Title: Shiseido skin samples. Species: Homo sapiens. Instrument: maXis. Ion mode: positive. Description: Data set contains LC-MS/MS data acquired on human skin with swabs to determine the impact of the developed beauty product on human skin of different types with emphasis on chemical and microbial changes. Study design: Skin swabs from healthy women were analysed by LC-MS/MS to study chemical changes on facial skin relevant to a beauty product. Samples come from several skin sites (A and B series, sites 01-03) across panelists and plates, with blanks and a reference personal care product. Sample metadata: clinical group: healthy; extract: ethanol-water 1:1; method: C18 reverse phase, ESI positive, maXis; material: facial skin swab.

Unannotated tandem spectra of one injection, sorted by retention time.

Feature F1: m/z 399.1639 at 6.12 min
mz	intensity
101.0960	41
119.0887	44
151.0963	43
202.1039	55
215.9230	39
301.2022	60
320.2747	54
360.8618	39
381.1597	100
381.6588	48

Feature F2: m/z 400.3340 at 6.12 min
mz	intensity
120.0858	42
223.1316	44
233.1505	40
266.8881	49
299.1635	46
319.2208	56
319.2872	54
339.1874	41
366.8827	51
381.1594	100

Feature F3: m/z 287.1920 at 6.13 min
mz	intensity
76.0399	37
99.0777	26
127.1121	38
170.9868	17
220.9311	23
242.9033	24
256.8932	18
266.9492	18
267.2663	16
287.1958	100

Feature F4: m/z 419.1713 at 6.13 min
mz	intensity
107.0850	16
177.1097	16
286.1199	20
312.8846	20
329.8929	24
341.2703	39
389.8406	18
399.1717	38
401.3684	19
419.1729	100

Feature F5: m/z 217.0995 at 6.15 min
mz	intensity
164.0934	100
211.9859	91

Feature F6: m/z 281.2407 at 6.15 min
mz	intensity
111.1161	31
126.1345	33
129.0878	34
167.1051	27
203.9507	40
245.2255	39
251.9153	37
263.2375	100
265.2180	36
270.9202	28

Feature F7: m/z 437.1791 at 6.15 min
mz	intensity
222.9729	37
251.0928	35
259.1621	48
277.1628	43
341.8955	37
349.2285	53
358.8721	35
375.2363	77
389.2585	39
419.1699	100

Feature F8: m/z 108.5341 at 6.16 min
mz	intensity
89.9596	19
97.0300	11
97.5089	19
98.5103	100
99.5309	51

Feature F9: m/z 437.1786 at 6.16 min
mz	intensity
287.1849	54
305.1896	44
352.3282	53
357.2320	46
369.8358	42
383.1623	62
399.1626	41
401.1905	49
419.1774	100
428.8445	43

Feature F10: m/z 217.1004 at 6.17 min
mz	intensity
105.0316	70
116.0068	67
177.0716	19
177.8033	38
193.9815	62
204.9437	100
213.0854	86

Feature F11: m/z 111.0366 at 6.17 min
mz	intensity
79.0168	60
88.0239	85
96.0098	89
97.0282	100
102.0971	7

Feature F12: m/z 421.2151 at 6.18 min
mz	intensity
139.0528	9
149.0263	11
231.0541	11
277.0050	9
341.2641	100
342.2754	18
343.2769	11
378.1599	10
393.0088	13
419.1757	45

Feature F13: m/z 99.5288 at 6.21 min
mz	intensity
88.0232	48
88.3587	4
90.5263	47
97.0285	19
99.5303	100

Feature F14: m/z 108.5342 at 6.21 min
mz	intensity
81.5958	5
98.5109	100

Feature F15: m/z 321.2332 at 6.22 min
mz	intensity
135.0764	60
194.0510	41
202.1084	96
214.9425	100
223.1040	46
256.8846	58
277.0911	49
295.1018	36
303.2281	53
319.2288	42

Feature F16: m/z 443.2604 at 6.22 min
mz	intensity
85.1019	12
133.0798	11
195.1196	13
207.0482	12
220.9740	25
227.1986	13
303.0852	13
363.3082	100
378.1695	11
437.1793	21

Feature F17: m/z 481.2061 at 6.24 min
mz	intensity
181.0318	27
254.2148	27
261.1725	56
309.2876	30
321.2220	33
331.2145	26
357.2265	24
401.2602	68
419.2650	100
478.4346	25

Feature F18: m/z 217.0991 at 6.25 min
mz	intensity
178.9940	54
188.9670	82
192.9801	75
197.0059	100

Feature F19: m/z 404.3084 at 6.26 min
mz	intensity
109.0997	76
123.1164	50
158.1192	90
240.1529	39
254.1723	100
268.1876	90
294.2069	39
336.2505	67
348.2496	57
383.0229	38

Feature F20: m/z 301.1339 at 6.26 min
mz	intensity
109.0996	66
201.0746	71
203.8545	12
212.9501	100
255.1601	51
261.1639	10
275.1539	40
284.1664	59

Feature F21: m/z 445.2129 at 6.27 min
mz	intensity
202.9595	40
220.9716	100
222.9658	18
225.0745	20
235.1331	24
304.8267	20
333.0952	65
363.2989	47
424.7249	18
443.3048	31

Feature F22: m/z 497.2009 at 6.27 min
mz	intensity
101.0652	21
173.1192	22
214.9251	25
239.1006	21
275.1182	46
290.9643	25
293.1248	100
300.0457	28
479.1966	25
497.2060	96

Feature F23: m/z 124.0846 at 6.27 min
mz	intensity
124.0883	100

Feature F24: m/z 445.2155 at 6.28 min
mz	intensity
133.0852	36
144.1065	25
195.1293	39
202.9583	72
220.9688	52
241.9878	22
316.0838	23
333.0973	100
399.3472	28
443.2976	90

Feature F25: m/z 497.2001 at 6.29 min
mz	intensity
180.9998	20
193.9452	20
217.1345	20
239.0862	31
254.8543	21
275.1190	21
290.9661	41
293.1227	88
459.3506	20
497.2029	100

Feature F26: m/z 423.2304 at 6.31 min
mz	intensity
99.0062	47
113.1355	88
198.9861	100
227.2002	44
263.8551	38
358.6910	33
364.8922	43
375.2155	27
407.8143	29
423.2330	33

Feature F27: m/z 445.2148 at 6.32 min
mz	intensity
133.0875	8
153.1022	8
202.9652	12
220.9682	18
333.0988	15
364.2947	7
400.1741	7
420.3069	8
443.2981	100
445.2189	8

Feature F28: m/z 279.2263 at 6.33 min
mz	intensity
81.0700	42
93.0694	62
124.0250	43
135.0784	62
153.0884	64
167.1046	100
181.1230	63
219.2086	94
243.2204	69
261.2200	85

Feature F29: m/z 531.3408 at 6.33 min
mz	intensity
95.0853	28
101.0959	38
133.0839	65
360.8416	28
451.3615	100
452.3662	37
470.3726	29
507.4798	45
519.0030	29
529.3561	31

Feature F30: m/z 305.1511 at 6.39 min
mz	intensity
154.0191	9
270.8926	21
271.2409	18
282.1330	2
286.2485	13
286.2844	7
295.0941	14
303.0867	11
303.1241	12
305.1535	100

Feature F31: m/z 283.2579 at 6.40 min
mz	intensity
95.0844	42
123.1168	51
129.0904	48
143.1022	48
217.8143	42
234.0654	50
247.2402	53
265.2483	100
265.3024	38
281.2361	40

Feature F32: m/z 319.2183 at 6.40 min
mz	intensity
177.0908	18
245.0654	20
246.9816	18
248.9371	14
260.9052	18
273.1351	16
281.1768	15
284.2581	19
307.8931	14
319.2224	100

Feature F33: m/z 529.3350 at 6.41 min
mz	intensity
188.1004	47
205.0872	57
241.2175	44
249.2255	47
253.2137	100
491.2534	54
507.5022	76
516.7858	67
523.9517	59
527.3233	67

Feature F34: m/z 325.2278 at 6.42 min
mz	intensity
135.1115	37
196.8829	46
250.8682	42
253.1516	36
260.9225	29
289.0385	29
309.2700	34
310.3009	30
316.1663	48
323.2529	100

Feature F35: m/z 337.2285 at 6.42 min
mz	intensity
199.0564	8
203.1237	9
211.1551	8
214.1650	7
235.0857	9
250.1288	6
278.9278	7
282.1008	7
289.9185	11
337.2322	100

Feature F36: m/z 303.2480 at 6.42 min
mz	intensity
85.1190	29
95.0836	37
111.1133	27
141.1608	27
194.1970	31
211.2052	76
212.2059	45
229.2240	24
279.0547	25
285.2429	100

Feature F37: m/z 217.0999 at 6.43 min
mz	intensity
189.0021	74
198.9943	28
206.9413	100

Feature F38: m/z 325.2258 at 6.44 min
mz	intensity
221.0277	52
241.2067	38
244.0406	51
281.0758	79
282.9860	63
285.2826	67
305.2451	85
309.2426	52
316.1324	88
323.2645	100

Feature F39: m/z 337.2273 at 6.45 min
mz	intensity
199.0623	68
224.1778	100
235.0852	79

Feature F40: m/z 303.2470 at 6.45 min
mz	intensity
85.1045	66
131.0811	48
137.1298	100
163.1466	82
173.1309	70
211.2098	62
243.2292	47
247.2201	19
285.2426	59
293.9367	80

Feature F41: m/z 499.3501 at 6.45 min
mz	intensity
193.0353	12
259.1648	11
324.3819	13
327.2051	13
361.2148	16
462.7513	19
496.4816	15
497.3346	100
497.4051	13
497.8201	15

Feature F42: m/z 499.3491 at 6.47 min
mz	intensity
95.0431	23
133.0840	21
158.1163	27
177.1091	20
199.0748	20
223.0642	23
284.8564	21
320.1234	21
358.2006	22
497.3316	100

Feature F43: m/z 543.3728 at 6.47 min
mz	intensity
241.2140	100
255.2360	88
320.8856	63
329.3071	58
333.8685	51
435.2556	56
509.9983	52
511.2903	52
541.0606	58
541.3296	64

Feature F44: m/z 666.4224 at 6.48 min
mz	intensity
177.1110	53
184.0748	100
253.2159	34
281.2448	29
460.2843	18
536.4518	18
611.4927	18
644.7015	22
663.4642	46
664.4698	36

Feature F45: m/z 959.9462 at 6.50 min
mz	intensity
133.0856	43
255.2348	45
284.2730	49
569.2417	44
666.2399	44
782.7906	45
918.5676	46
957.0715	52
957.6393	100
957.9799	49

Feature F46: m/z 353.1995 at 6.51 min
mz	intensity
138.1718	54
249.0629	34
250.8850	35
261.2304	64
281.1548	48
316.8696	47
331.0380	44
337.2886	42
351.2166	45
353.2034	100

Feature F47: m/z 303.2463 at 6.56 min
mz	intensity
91.0540	65
101.0607	65
107.0696	65
193.0842	63
198.0823	100
243.1285	63
259.9060	64
283.1673	73
286.9534	90
301.1544	68

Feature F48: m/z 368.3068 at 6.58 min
mz	intensity
112.1094	38
121.1024	15
185.9007	22
228.2256	20
245.1504	14
282.1454	22
308.9066	18
322.3143	100
330.0376	12
361.7285	20

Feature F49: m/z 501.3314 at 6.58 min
mz	intensity
123.1130	74
325.8278	58
334.4069	63
423.0900	75
480.9839	60
482.3645	67
490.9800	64
498.8164	62
499.3004	70
499.3687	100

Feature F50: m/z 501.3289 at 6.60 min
mz	intensity
104.0825	68
205.0474	65
345.2296	78
396.3379	61
472.5060	60
480.9929	63
483.0144	73
489.9460	70
499.2880	75
499.3628	100

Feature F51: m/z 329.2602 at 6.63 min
mz	intensity
104.0406	34
141.1661	38
219.2089	34
220.2122	50
235.0877	25
237.2146	26
237.2412	29
292.1089	27
311.2540	100
327.3765	38

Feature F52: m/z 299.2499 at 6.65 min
mz	intensity
83.0866	73
85.1001	82
123.1079	100
125.1328	72
133.0881	54
141.1247	63
175.9480	78
221.2223	62
263.2338	62
280.0356	66

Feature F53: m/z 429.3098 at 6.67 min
mz	intensity
109.1050	70
175.0307	81
238.1073	74
240.1598	92
277.1673	72
311.2897	83
321.8907	100
345.1788	87
370.1851	74
410.2478	73

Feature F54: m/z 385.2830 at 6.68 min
mz	intensity
97.0617	14
147.0651	31
149.1345	29
193.0921	23
233.0736	28
270.9240	28
341.2347	31
362.8885	27
366.1577	23
383.1816	100

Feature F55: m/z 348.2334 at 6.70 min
mz	intensity
81.0694	100
233.8240	69
255.8438	71
269.0008	68
271.9208	59
273.2379	56
281.0856	57
311.2630	73
314.1775	79
330.3731	63

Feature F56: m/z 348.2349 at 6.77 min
mz	intensity
91.0288	25
109.0988	26
237.2183	28
238.2296	29
245.1001	24
293.1737	73
311.1876	62
329.2035	30
329.2659	40
348.2399	100

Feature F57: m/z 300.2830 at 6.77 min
mz	intensity
179.1829	7
189.0391	10
212.9178	11
239.2359	8
257.2494	10
281.2679	9
282.2791	25
283.2611	7
293.1742	9
300.2874	100

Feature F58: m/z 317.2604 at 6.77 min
mz	intensity
95.0862	35
109.0986	11
111.1144	24
202.1753	15
216.1313	16
225.2210	30
243.1082	19
271.0915	11
299.2566	100
307.1062	11

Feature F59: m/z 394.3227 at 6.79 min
mz	intensity
80.9448	11
95.0877	14
107.0856	12
112.1116	28
125.0938	12
308.2032	12
347.7763	13
348.3307	100
349.3263	21
368.8704	13

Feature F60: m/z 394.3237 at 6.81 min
mz	intensity
95.0838	11
112.1065	8
207.0507	10
252.1269	10
348.3283	31
349.3301	10
377.3182	9
382.6804	9
392.3058	9
394.3282	100

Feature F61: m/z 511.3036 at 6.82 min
mz	intensity
89.0596	52
109.1014	41
133.0840	72
237.2287	43
269.2407	79
281.2469	100
349.1843	38
439.2748	29
481.2784	29
507.4991	27

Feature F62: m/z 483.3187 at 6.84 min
mz	intensity
109.1007	100
218.1036	51
219.2166	53
269.2488	52
281.2501	85
337.2306	51
350.2382	56
437.2509	55
460.1513	78
478.5475	66

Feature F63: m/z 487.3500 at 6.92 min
mz	intensity
171.0306	47
281.2478	52
333.9998	48
341.0456	49
362.8986	45
367.8779	47
427.2050	100
467.2690	52
484.3794	50
485.3303	60

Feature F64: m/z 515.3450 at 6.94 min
mz	intensity
117.0917	77
251.0582	72
281.2499	67
329.1539	64
333.1874	81
442.9802	78
444.1257	77
459.0382	77
508.2929	95
513.3444	100

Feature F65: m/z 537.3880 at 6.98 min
mz	intensity
89.0611	22
177.1095	23
255.2310	100
256.2348	22
269.2436	47
270.2497	13
281.2483	38
311.3018	8
401.3298	8
537.3906	9

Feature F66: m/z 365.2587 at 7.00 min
mz	intensity
174.9788	8
220.9331	5
277.9536	8
305.1375	6
315.0781	11
319.1495	6
319.9468	8
365.2620	100

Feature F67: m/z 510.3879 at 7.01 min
mz	intensity
175.0932	37
221.1356	36
221.1573	34
255.2269	100
269.2461	38
493.3811	32
494.3791	26
498.4637	28
507.9908	28
508.2729	28

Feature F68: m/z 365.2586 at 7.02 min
mz	intensity
140.1292	3
251.0747	11
261.1103	22
275.8098	22
282.2198	9
365.2629	100

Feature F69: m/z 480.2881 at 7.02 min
mz	intensity
125.0936	27
240.1092	26
281.2389	30
290.9007	25
341.9354	31
393.2474	26
442.1914	25
463.3919	28
474.5383	26
480.2904	100

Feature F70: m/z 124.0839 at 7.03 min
mz	intensity
107.0559	14
124.0839	100

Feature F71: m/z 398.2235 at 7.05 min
mz	intensity
149.0227	100
233.1207	38
239.0962	17
240.1013	75
252.0647	24
266.0789	46
268.0948	24
268.1119	22
296.1306	20
314.1408	21

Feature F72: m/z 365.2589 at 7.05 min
mz	intensity
251.1608	68
281.2457	45
293.1323	32
300.8964	91
325.0165	100
329.2003	56
363.2462	48

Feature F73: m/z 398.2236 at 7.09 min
mz	intensity
149.0216	100
150.0287	6
164.0684	7
224.0722	5
233.1136	22
240.1009	26
266.0820	11
268.0965	20
296.1277	13
396.3437	6

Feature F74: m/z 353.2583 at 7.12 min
mz	intensity
109.0995	90
209.0815	57
221.0837	61
293.1783	79
311.1459	60
313.2037	84
313.2887	100
333.2737	63
343.2486	74
351.2774	71

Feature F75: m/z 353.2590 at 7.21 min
mz	intensity
111.1124	59
131.0044	61
153.0219	79
199.0126	78
287.1953	60
311.2116	54
311.3486	53
317.2047	100
329.1478	53
348.9547	59

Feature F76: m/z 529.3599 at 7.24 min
mz	intensity
98.0696	70
248.1241	76
295.2555	65
327.1322	74
341.1046	71
442.4949	82
507.5423	100
511.3002	61
525.9582	68
527.3359	70

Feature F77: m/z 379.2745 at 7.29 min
mz	intensity
127.0376	61
170.9924	74
193.0486	54
200.1030	56
270.3108	56
292.1186	80
317.8776	62
337.2011	100
338.2317	96
377.2711	82

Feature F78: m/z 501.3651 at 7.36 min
mz	intensity
89.0604	24
133.0865	53
171.1020	39
283.1723	26
283.2589	100
379.7529	23
498.9846	33
499.2986	27
499.3604	27
501.3669	27

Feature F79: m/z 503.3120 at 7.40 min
mz	intensity
158.0668	12
188.0967	11
274.8871	12
283.2631	33
284.2670	36
341.2512	12
449.2401	13
483.1584	12
501.3751	20
503.3175	100

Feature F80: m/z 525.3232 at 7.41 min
mz	intensity
107.0842	38
133.1036	33
254.8787	51
309.2778	37
365.1448	34
385.6912	39
508.1782	32
509.1160	34
510.5826	39
523.3557	100

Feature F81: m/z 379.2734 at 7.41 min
mz	intensity
171.0286	57
283.2724	65
290.2457	14
292.8342	100
312.2967	20
353.3701	85
362.8492	61

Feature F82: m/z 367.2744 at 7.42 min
mz	intensity
174.0767	100
321.1228	41
343.1614	30
365.2065	36

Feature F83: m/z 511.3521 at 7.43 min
mz	intensity
199.0945	46
226.9539	39
233.0676	42
287.1600	33
293.1861	31
322.1337	39
368.1671	33
453.4896	36
509.2956	34
509.3642	100

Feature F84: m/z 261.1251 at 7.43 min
mz	intensity
130.9958	58
164.1475	63
172.9013	60
179.1873	100
200.0753	46
208.0250	74
238.9179	54

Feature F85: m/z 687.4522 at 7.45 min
mz	intensity
254.0818	6
297.2841	8
317.2843	6
391.4236	7
416.3813	7
513.3891	5
527.3471	5
678.3184	7
681.0654	6
687.4601	100

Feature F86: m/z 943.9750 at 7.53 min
mz	intensity
149.1016	67
349.0978	59
447.2796	75
670.8491	71
722.9442	83
732.4582	100
736.8726	79
739.4696	63
787.6956	77
804.1921	59

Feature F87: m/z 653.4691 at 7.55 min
mz	intensity
89.0610	7
133.0829	7
283.1719	4
283.2618	100
284.2654	16
285.2574	4
441.2718	4
650.4293	6
650.9202	11
653.4769	11

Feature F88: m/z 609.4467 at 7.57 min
mz	intensity
133.0852	4
177.1106	4
283.2625	100
284.2656	21
609.4540	11

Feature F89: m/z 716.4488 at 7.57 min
mz	intensity
87.0622	70
89.0567	71
210.1115	71
283.2778	100
368.8501	87
505.9102	80
650.4367	82
672.4307	88
676.0893	68
713.9821	94

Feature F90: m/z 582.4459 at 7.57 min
mz	intensity
133.0833	3
283.2614	100
284.2658	23
565.4303	17
566.4340	5
582.4537	30

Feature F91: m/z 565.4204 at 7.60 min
mz	intensity
89.0588	5
283.2616	100
284.2646	17
285.2647	5
297.2812	3
416.8126	4
565.4269	14

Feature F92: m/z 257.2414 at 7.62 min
mz	intensity
80.9465	34
83.0859	64
85.0987	37
103.0741	100
107.0843	39
126.0414	51
129.0881	44
157.1237	44
235.8846	37
253.9007	36

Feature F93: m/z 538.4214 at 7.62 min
mz	intensity
283.2615	100
284.2666	21
299.0652	3
505.0940	3
507.3206	4
521.4075	25
522.4073	6
538.4288	22

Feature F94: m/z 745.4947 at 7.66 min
mz	intensity
123.1220	66
177.1127	100
280.8858	76
310.2802	61
463.2450	91
584.8924	70
726.7800	68
741.5517	72
742.5507	62
743.2186	59

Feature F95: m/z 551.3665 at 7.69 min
mz	intensity
89.0589	67
133.0886	100
135.0958	52
141.1611	39
177.1107	59
221.1418	49
225.2628	49
377.2124	42
549.3630	48
551.3607	44

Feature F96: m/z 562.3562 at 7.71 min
mz	intensity
159.1206	4
203.1790	4
265.2487	4
309.2780	100
310.2871	10
477.1770	4
547.4180	16
548.4226	4
560.3924	6
562.3597	14

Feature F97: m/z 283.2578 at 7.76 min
mz	intensity
113.1374	45
121.1028	100
129.0911	57
137.0949	38
171.1343	34
177.1652	38
181.1518	50
203.0225	43
248.2498	47
261.9258	40

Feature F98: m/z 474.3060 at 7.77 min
mz	intensity
83.0835	100
89.0615	88
111.1154	70
127.1427	67
269.2832	83
353.3006	70
361.2075	84
419.7985	73
442.3630	62
471.8146	79

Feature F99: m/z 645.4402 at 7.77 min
mz	intensity
94.0505	29
98.9835	29
146.9837	23
299.2832	34
349.8740	26
471.2832	23
476.7763	100
543.3577	30
632.6296	23
642.5215	27

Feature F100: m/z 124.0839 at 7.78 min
mz	intensity
123.0909	12
124.0374	20
124.0572	6
124.0852	100

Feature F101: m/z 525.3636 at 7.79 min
mz	intensity
134.0876	39
141.0979	27
171.0993	29
177.1012	36
211.2053	26
293.8976	27
447.0847	25
499.0226	29
522.5156	37
523.3734	100

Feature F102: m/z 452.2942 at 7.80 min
mz	intensity
93.0694	94
128.0315	84
133.0822	79
156.9781	94
213.9102	68
275.1650	65
329.1872	79
329.6974	100
358.7396	77
449.7921	98

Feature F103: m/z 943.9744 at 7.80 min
mz	intensity
89.0583	79
353.2773	68
374.8442	68
539.0211	82
540.4053	83
609.3146	81
726.1910	81
829.5537	74
940.5939	100
941.7870	83

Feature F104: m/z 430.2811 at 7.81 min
mz	intensity
89.0572	18
147.1117	21
158.9649	21
176.9766	19
204.9236	21
245.1715	17
380.4038	26
401.8576	21
427.7740	20
430.2841	100

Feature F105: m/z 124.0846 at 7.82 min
mz	intensity
108.0787	7
124.0855	100

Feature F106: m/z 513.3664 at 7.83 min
mz	intensity
141.0271	2
154.0407	3
271.2474	3
392.7138	2
420.7786	3
455.1403	3
466.8096	3
494.2808	3
511.3365	3
513.3718	100

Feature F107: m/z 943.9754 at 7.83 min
mz	intensity
177.1073	77
201.1924	94
361.2337	100
566.8624	81
623.7955	86
688.9622	72
708.3511	80
738.4501	86
826.4690	74
929.5668	86

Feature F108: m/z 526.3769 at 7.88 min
mz	intensity
133.1547	46
175.1103	87
192.1831	58
233.1876	58
273.1829	54
316.8527	100
345.2408	68
408.3464	61
432.7639	48
507.4869	76

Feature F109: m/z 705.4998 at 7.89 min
mz	intensity
235.1019	33
405.2173	36
460.8069	29
466.2652	31
557.1660	48
669.4313	43
687.4991	31
691.4988	29
703.3379	34
703.5045	100

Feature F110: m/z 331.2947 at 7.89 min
mz	intensity
95.0159	100
131.0917	44
229.0185	40
256.2353	39
263.9550	64
267.2484	47
272.0241	32
303.9825	38
313.3018	86
314.2941	36

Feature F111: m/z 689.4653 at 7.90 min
mz	intensity
131.0863	65
218.1560	78
324.8012	91
397.3564	81
406.2371	69
407.3115	100
432.2356	65
567.2946	93
639.6339	70
687.4714	91

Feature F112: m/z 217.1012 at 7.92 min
mz	intensity
174.9527	15
175.9520	18
199.0984	20
210.9389	17
217.1044	100

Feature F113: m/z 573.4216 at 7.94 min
mz	intensity
163.0732	94
177.1252	77
235.0273	92
237.1816	80
245.1589	96
312.3072	89
374.1684	92
397.0519	98
547.4957	100
570.4072	82

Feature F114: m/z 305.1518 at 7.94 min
mz	intensity
152.0379	100
191.0123	59
253.8738	53
280.9027	38
295.0221	8
303.1270	57

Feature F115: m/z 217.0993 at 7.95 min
mz	intensity
181.8543	100
182.8467	50

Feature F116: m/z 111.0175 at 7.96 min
mz	intensity
88.0462	22
97.0076	45
100.0115	100
106.0185	44
107.0115	37
109.0182	64

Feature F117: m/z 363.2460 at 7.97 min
mz	intensity
90.9679	41
113.0285	20
158.9733	84
162.9044	86
168.1366	100
193.1526	80
251.1201	39
272.8065	77

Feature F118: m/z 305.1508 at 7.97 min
mz	intensity
153.1230	94
176.8577	100
219.8943	98
245.8796	32
290.1662	98
303.1754	73
